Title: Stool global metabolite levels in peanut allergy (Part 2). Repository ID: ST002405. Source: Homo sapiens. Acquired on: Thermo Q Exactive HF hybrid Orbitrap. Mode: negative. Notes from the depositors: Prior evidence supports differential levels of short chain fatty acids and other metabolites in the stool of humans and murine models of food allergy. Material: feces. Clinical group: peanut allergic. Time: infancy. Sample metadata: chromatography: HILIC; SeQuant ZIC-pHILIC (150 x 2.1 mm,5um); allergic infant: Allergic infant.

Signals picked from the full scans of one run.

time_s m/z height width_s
205 255.1142 1.9e5 14
205 430.2563 1.9e5 8
205 263.6184 1.7e5 11
205 491.3015 1.6e5 12
205 475.2688 1.4e5 11
205 267.5778 1.4e5 11
205 495.3328 1.3e5 30
205 323.1499 1.3e5 11
205 234.1546 1.3e5 17
205 96.9576 1.2e5 14
205 435.3123 1.2e5 15
205 342.2035 1.1e5 8
205 493.3170 9.7e4 29
207 194.9886 3.7e5 8
207 247.0827 3.5e5 18
207 219.0507 3.4e5 8
207 295.2464 2.5e5 12
207 451.3062 1.9e5 15
207 93.0333 1.9e5 27
207 348.1926 1.8e5 13
207 597.3282 1.5e5 11
207 292.1327 1.4e5 15
207 283.1669 1.4e5 10
207 214.6093 1.4e5 10
207 331.1303 1.3e5 6
207 429.2715 1.3e5 12
207 393.1286 1.2e5 13
207 389.4560 1.1e5 13
207 273.0080 8.6e4 15
209 257.1144 3.9e5 12
209 227.0857 3.1e5 8
209 335.0980 2.8e5 10
209 233.1470 2.7e5 18
209 437.3275 2.0e5 14
209 87.0441 2.0e5 18
209 382.1623 1.8e5 12
209 274.6036 1.7e5 17
209 340.2244 1.5e5 10
209 340.2131 1.3e5 10
211 409.0597 4.1e5 12
211 225.1241 4.0e5 12
211 481.3168 3.7e5 16
211 216.0876 3.4e5 8
211 269.1760 2.6e5 21
211 295.1120 2.6e5 22
211 360.1025 2.4e5 8
211 204.0910 2.4e5 6
211 403.2489 2.2e5 16
211 487.3436 2.2e5 23
211 245.1471 2.2e5 20
211 273.1248 2.2e5 8
211 501.3228 1.9e5 12
211 249.1135 1.8e5 8
211 86.3635 1.7e5 14
211 385.2467 1.6e5 14
211 240.0752 6.4e4 14
213 454.2799 4.1e5 6
213 290.1364 4.0e5 6
213 246.1547 3.8e5 21
213 220.1388 3.8e5 12
213 301.1191 3.8e5 8
213 364.1879 3.5e5 12
213 133.0574 3.5e5 8
213 199.0884 3.4e5 16
213 309.1345 3.4e5 12
213 171.1021 3.3e5 10
213 340.1878 3.2e5 8
213 335.1619 3.2e5 14
213 115.0756 3.1e5 16
213 273.1711 3.1e5 14
213 241.1443 3.1e5 10
213 270.6177 3.1e5 10
213 221.1014 3.1e5 16
213 334.1772 3.0e5 14
213 345.2283 2.8e5 29
213 358.1778 2.7e5 15
213 393.2644 2.7e5 12
213 253.1444 2.6e5 16
213 159.0656 2.6e5 14
213 185.1179 2.5e5 12
213 142.0865 2.5e5 12
213 485.2226 2.5e5 8
213 224.0923 2.4e5 6
213 503.2499 2.4e5 10
213 138.0554 1.3e5 16
213 252.1293 1.3e5 22
213 86.3693 1.0e5 14
213 77.8484 8.7e4 18
213 77.7805 8.2e4 20
213 77.9481 8.1e4 16
213 96.2304 7.6e4 22
213 77.9457 7.5e4 18
215 222.0913 4.1e5 10
215 256.1683 4.0e5 12
215 343.6471 4.0e5 8
215 255.1604 3.9e5 10
215 357.2145 3.8e5 15
215 344.1470 3.6e5 10
215 275.1862 3.3e5 8
215 669.4131 3.3e5 8
215 466.2921 3.1e5 6
215 374.0820 3.1e5 12
215 359.1823 3.1e5 10
215 409.2366 3.0e5 8
215 371.2296 3.0e5 10
215 255.1239 2.9e5 14
215 300.1300 2.9e5 10
215 251.1208 2.7e5 16
215 202.1080 2.7e5 12
215 391.1993 2.6e5 6
215 326.2086 2.6e5 14
215 203.1285 2.6e5 6
215 283.1192 2.6e5 14
215 300.1566 2.5e5 8
215 232.1392 2.5e5 18
215 439.2702 2.5e5 6
215 225.1129 2.4e5 19
215 204.0697 2.3e5 20
215 235.0823 2.2e5 12
215 321.0827 2.1e5 14
215 271.1280 2.1e5 22
215 107.8887 2.1e5 14
215 231.1315 2.0e5 10
215 230.0492 1.8e5 15
215 416.1195 1.2e5 6
215 198.0802 1.1e5 14
215 503.3385 1.1e5 14
215 319.1305 1.1e5 8
215 273.1095 1.1e5 10
215 369.2281 1.1e5 30
215 196.5952 1.0e5 16
215 310.1425 9.5e4 12
215 77.7919 8.3e4 14
215 77.8144 7.8e4 16
215 197.1178 7.0e4 21
217 391.2086 3.2e5 10
217 467.3376 3.2e5 23
217 256.0648 2.9e5 8
217 273.1459 2.3e5 8
217 121.0285 2.0e5 12
217 305.1507 2.0e5 10
217 205.0708 1.8e5 22
217 303.1352 1.7e5 12
217 364.9974 1.6e5 14
217 271.1550 1.5e5 15
219 269.1396 3.0e5 12
219 286.1775 2.8e5 85
219 193.0501 2.5e5 17
219 283.1550 2.3e5 13
219 435.2249 2.1e5 18
219 250.1084 2.0e5 20
219 331.1511 1.8e5 69
219 113.0280 1.6e5 10
219 429.2626 1.6e5 25
219 635.4276 1.5e5 15
219 464.3022 1.5e5 8
219 347.1831 1.4e5 17
219 261.0440 1.4e5 8
219 392.1198 1.4e5 25
219 232.5385 1.2e5 10
219 276.1656 1.2e5 17
219 68.9843 1.2e5 6
219 363.1089 7.0e4 13
221 338.1723 3.7e5 30
221 134.0063 2.9e5 18
221 112.7002 2.2e5 10
221 113.2700 2.1e5 10
221 520.2304 2.0e5 18
221 164.0347 1.2e5 16
221 116.0708 1.1e5 17
221 206.9966 1.0e5 7
221 257.0239 7.8e4 6
223 175.0970 3.8e5 25
223 299.1501 1.9e5 32
223 373.1728 1.8e5 29
223 172.9909 1.3e5 9
223 150.0554 1.3e5 13
223 381.6727 1.2e5 13
223 272.0235 1.2e5 9
223 210.1257 1.1e5 29
223 114.9354 1.0e5 22
223 346.1620 9.4e4 27
223 202.0288 8.9e4 11
223 216.1238 7.6e4 23
223 169.0981 6.9e4 16
223 764.3504 6.8e4 12
223 266.1516 6.8e4 5
223 239.0559 5.9e4 21
223 387.2252 5.7e4 23
223 389.1235 5.6e4 9
225 259.1088 2.5e5 27
225 315.0514 2.0e5 22
225 137.0599 1.3e5 14
225 491.2628 1.3e5 22
225 145.0501 1.2e5 24
225 269.0456 1.1e5 17
225 166.0584 1.1e5 17
225 361.1296 1.0e5 27
225 396.1974 9.5e4 19
225 298.0506 7.6e4 21
225 128.0345 6.6e4 11
225 468.2136 6.3e4 12
226 302.1511 3.0e5 48
226 137.0237 1.8e5 16
226 330.0921 1.6e5 53
226 130.0867 1.3e5 12
226 144.0449 1.2e5 8
226 242.0820 7.7e4 35
226 291.0181 6.9e4 12
226 254.1035 5.6e4 42
228 115.0757 1.2e5 30
228 127.0757 7.7e4 23
228 208.0612 7.4e4 29
228 171.1135 6.6e4 25
228 184.0976 5.9e4 10
229 453.3217 8.4e4 35
231 131.0974 9.2e4 17
231 179.0345 6.8e4 19
233 321.1456 3.5e5 84
233 172.1099 2.8e5 24
233 187.0609 1.9e5 27
233 235.0610 6.8e4 34
233 228.0731 6.6e4 27
235 231.5489 2.8e5 59
235 132.0740 2.5e5 34
235 192.0662 2.0e5 18
235 137.0601 9.9e4 12
235 88.0392 7.5e4 57
235 208.0104 6.9e4 27
235 201.0875 5.7e4 49
235 346.0216 5.6e4 50
236 92.0206 1.0e5 13
236 253.0506 8.8e4 17
236 131.0432 8.7e4 25
236 339.1762 6.9e4 45
236 96.9687 5.9e4 20
236 74.9897 5.6e4 25
238 274.0394 2.9e5 17
238 144.9748 1.7e5 25
238 298.0722 9.7e4 36
238 131.0440 7.3e4 23
238 315.1010 7.1e4 15
238 247.1187 6.3e4 36
238 113.0235 6.0e4 26
240 111.0191 6.5e4 20
240 303.1542 6.4e4 63
240 241.0717 6.1e4 36
241 84.0080 3.8e5 108
241 130.0867 1.1e5 34
243 151.0395 2.4e5 35
243 115.0392 1.1e5 25
243 240.1353 8.3e4 31
243 269.0670 7.9e4 31
243 199.0609 7.9e4 44
243 92.0207 6.1e4 19
246 194.0819 1.2e5 24
246 114.9355 9.1e4 16
246 225.0404 6.5e4 33
246 91.0387 6.3e4 21
248 199.1085 1.7e5 33
248 106.0399 1.3e5 13
248 146.0242 8.5e4 13
248 170.9753 6.2e4 11
248 131.0981 6.0e4 15
248 123.0445 5.9e4 10
249 179.0282 4.1e5 16
249 166.0538 2.1e5 87
249 153.0317 1.9e5 46
249 275.1039 1.6e5 30
249 359.1139 9.5e4 63
249 188.0278 8.6e4 58
249 101.0419 7.1e4 11
249 108.0447 6.4e4 10
249 111.0191 5.8e4 21
249 135.0724 5.8e4 36
251 157.1229 1.5e5 89
251 106.0402 9.5e4 21
251 309.0719 8.4e4 57
251 341.0724 6.3e4 23
253 100.9847 2.9e5 50
253 193.0536 2.1e5 37
253 145.0501 9.6e4 16
253 295.0825 5.9e4 24
254 167.0709 5.9e4 24
256 93.0336 1.7e5 49
256 113.0349 7.1e4 16
256 132.0742 6.8e4 6
256 135.0157 6.5e4 24
256 208.0977 6.2e4 63
256 306.9693 5.9e4 23
256 192.0498 5.7e4 28
257 144.9749 1.9e5 26
257 216.1433 1.7e5 60
257 98.0238 1.5e5 20
257 180.0154 1.2e5 31
257 143.1072 1.1e5 15
257 283.1199 8.5e4 38
257 483.3332 7.4e4 47
257 223.0611 6.1e4 46
257 149.0603 5.6e4 40
259 246.0078 9.3e4 45
259 261.0620 9.2e4 56
259 114.0553 8.8e4 18
259 169.0980 6.9e4 20
259 96.9688 6.1e4 32
261 226.1195 2.4e5 28
261 228.1432 2.0e5 104
261 249.0074 1.1e5 18
261 92.0576 1.1e5 26
261 201.0401 8.4e4 29
261 184.0610 7.0e4 31
261 146.0242 6.3e4 23
261 171.0658 5.9e4 18
262 241.1194 2.8e5 71
262 355.0605 1.2e5 21
262 148.0398 1.1e5 24
262 101.0786 7.3e4 29
262 162.0192 7.0e4 24
262 80.0108 6.1e4 23
262 196.0938 5.8e4 21
264 101.0413 1.2e5 21
264 127.0507 8.2e4 28
264 134.0467 8.2e4 8
264 196.4049 6.4e4 34
266 102.0632 2.6e5 34
266 116.0709 1.4e5 36
266 87.0442 9.9e4 26
267 162.9024 1.1e5 13
267 171.0659 5.8e4 25
269 148.0399 1.1e5 21
269 242.0670 6.2e4 40
271 249.1356 2.7e5 32
271 161.0451 1.0e5 48
271 177.0765 9.3e4 21
271 285.0553 9.2e4 44
271 112.9872 8.4e4 21
271 138.0190 6.8e4 34
271 164.8994 6.4e4 13
271 101.0420 6.1e4 21
271 137.0236 5.8e4 8
271 118.0580 5.8e4 13
272 101.0780 1.1e5 44
272 106.0402 5.8e4 8
274 191.0575 6.3e4 14
275 233.0386 1.4e5 35
275 113.0235 1.1e5 21
275 266.1227 7.2e4 28
275 248.0492 6.6e4 46
277 189.0401 1.4e5 27
277 123.9011 1.1e5 14
277 130.0866 9.8e4 14
277 227.1294 8.5e4 11
277 189.0301 7.6e4 26
279 451.1036 1.1e5 30
279 206.5575 1.1e5 27
279 96.9688 7.5e4 35
279 142.0503 7.3e4 16
279 117.0774 6.8e4 27
279 311.1140 6.7e4 17
279 189.5152 5.8e4 16
279 307.1639 5.7e4 29
280 173.0451 3.9e5 48
280 114.9355 3.3e5 16
280 304.0789 2.2e5 25
280 245.0965 1.7e5 54
280 137.0238 9.5e4 16
280 114.0552 9.2e4 16
280 549.1575 8.3e4 26
280 136.0761 7.6e4 11
280 243.0987 6.3e4 35
280 330.1311 5.9e4 14
282 262.0699 2.0e5 25
282 343.1986 1.8e5 54
282 143.1071 1.4e5 45
282 116.9337 1.2e5 14
282 232.0284 1.2e5 28
282 197.0929 1.1e5 30
282 179.0527 9.2e4 37
282 204.9807 9.0e4 16
282 257.0779 8.3e4 20
282 381.2279 7.1e4 22
282 101.0234 6.7e4 27
282 322.1490 6.2e4 69
282 87.0077 6.1e4 16
282 244.0824 5.8e4 10
283 263.1039 2.7e5 63
283 106.0400 1.5e5 14
283 224.5410 1.3e5 32
283 300.3487 1.3e5 13
283 344.0710 1.2e5 51
283 186.0768 1.1e5 22
283 215.1034 1.0e5 38
283 99.0076 9.1e4 16
283 300.1089 7.7e4 37
283 647.1686 7.7e4 25
283 117.0317 6.5e4 16
283 380.0383 6.3e4 29
283 467.2160 6.2e4 24
283 105.0550 5.9e4 13
283 306.9715 5.8e4 17
